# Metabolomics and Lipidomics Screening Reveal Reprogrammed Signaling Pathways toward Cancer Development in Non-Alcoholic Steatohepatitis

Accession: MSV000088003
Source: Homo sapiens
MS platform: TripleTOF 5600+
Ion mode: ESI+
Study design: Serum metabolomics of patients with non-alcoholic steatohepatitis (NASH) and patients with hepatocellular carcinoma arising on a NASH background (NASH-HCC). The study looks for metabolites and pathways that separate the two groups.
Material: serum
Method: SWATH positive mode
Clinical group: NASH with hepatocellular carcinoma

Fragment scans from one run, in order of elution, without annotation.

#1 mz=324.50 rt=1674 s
"69.0673","404"
"98.9829","502"
"111.1158","440"
"112.8932","999"
"114.8900","391"
"121.0654","417"
"197.9260","684"
"209.1286","399"
"215.0272","534"
"218.8603","612"
"262.7605","450"
"283.0680","522"
"305.2668","542"
"317.1135","432"

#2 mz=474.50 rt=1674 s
"147.0684","307"
"207.0353","236"
"221.0852","359"
"281.0522","236"
"341.0196","999"
"342.0208","396"
"369.1258","359"
"429.0871","593"
"430.0916","274"
"431.0838","280"
"445.1169","861"
"446.1234","459"
"447.1219","232"
"459.1732","320"

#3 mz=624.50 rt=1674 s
"112.8959","57"
"221.0861","101"
"281.0518","98"
"355.0696","524"
"356.0694","154"
"357.0689","93"
"602.5299","52"
"610.1818","999"
"611.1802","727"
"612.1823","424"
"613.1751","292"
"614.1747","65"
"614.6042","57"
"615.1673","65"

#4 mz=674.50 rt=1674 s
"112.8954","320"
"221.0826","194"
"222.0802","267"
"281.0483","233"
"318.6994","177"
"336.7003","146"
"341.0176","315"
"342.0179","294"
"355.0701","377"
"356.0727","301"
"383.2520","234"
"429.0790","999"
"431.0802","186"
"660.4492","153"

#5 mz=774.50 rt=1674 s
"112.8958","309"
"260.7749","206"
"429.1054","250"
"467.3723","225"
"484.5832","246"
"578.5088","269"
"579.5223","308"
"618.4182","318"
"758.2299","975"
"758.2939","220"
"758.5895","308"
"759.2216","999"
"760.2287","887"
"761.2240","777"

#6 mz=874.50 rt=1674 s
"112.8933","242"
"551.5100","686"
"552.5038","287"
"575.5201","310"
"577.5119","685"
"578.5223","351"
"603.5367","239"
"630.4341","364"
"708.3523","343"
"850.7745","999"
"851.7599","661"
"852.8090","260"
"866.7924","286"
"870.7124","216"

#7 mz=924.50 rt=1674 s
"112.8969","618"
"114.8945","325"
"588.5146","402"
"710.3382","365"
"712.3617","552"
"764.2914","303"
"784.2881","580"
"838.3594","318"
"896.2866","328"
"906.2568","495"
"907.2742","999"
"908.2695","582"
"909.2738","333"
"922.0372","500"

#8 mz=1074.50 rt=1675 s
"112.8885","246"
"112.9012","54"
"114.8926","55"
"262.7523","187"
"692.3754","134"
"862.2516","300"
"903.4036","307"
"973.1538","80"
"1000.1099","161"
"1042.6683","330"
"1052.2070","248"
"1058.1155","249"
"1062.1572","332"
"1065.0818","999"

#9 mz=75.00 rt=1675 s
"53.0028","86"
"53.0366","101"
"55.0524","54"
"57.0329","40"
"59.0489","999"
"60.0523","182"
"60.0827","66"
"61.0409","288"
"69.0438","252"
"70.0676","33"
"71.0545","44"
"72.0477","67"
"72.0811","45"
"73.0619","56"

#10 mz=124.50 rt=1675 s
"55.0537","116"
"58.0650","864"
"59.0484","251"
"59.0709","323"
"65.0372","280"
"72.0790","153"
"72.9351","183"
"73.0631","351"
"77.0392","190"
"91.0531","140"
"115.0605","99"
"118.0853","999"
"119.0872","101"
"121.0275","135"

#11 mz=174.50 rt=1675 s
"56.9425","604"
"65.0390","359"
"77.0396","277"
"84.9603","326"
"97.9697","663"
"131.9320","282"
"135.1144","294"
"141.9577","732"
"149.0229","999"
"157.0838","279"
"159.0753","413"
"163.0407","422"
"170.0977","381"
"171.1413","451"

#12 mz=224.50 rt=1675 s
"69.0687","195"
"93.0680","257"
"111.1157","186"
"129.0681","171"
"133.0975","171"
"145.1016","262"
"149.0230","814"
"159.0648","227"
"165.0585","214"
"177.1244","288"
"205.1584","999"
"206.1638","343"
"219.1723","290"
"220.1821","220"
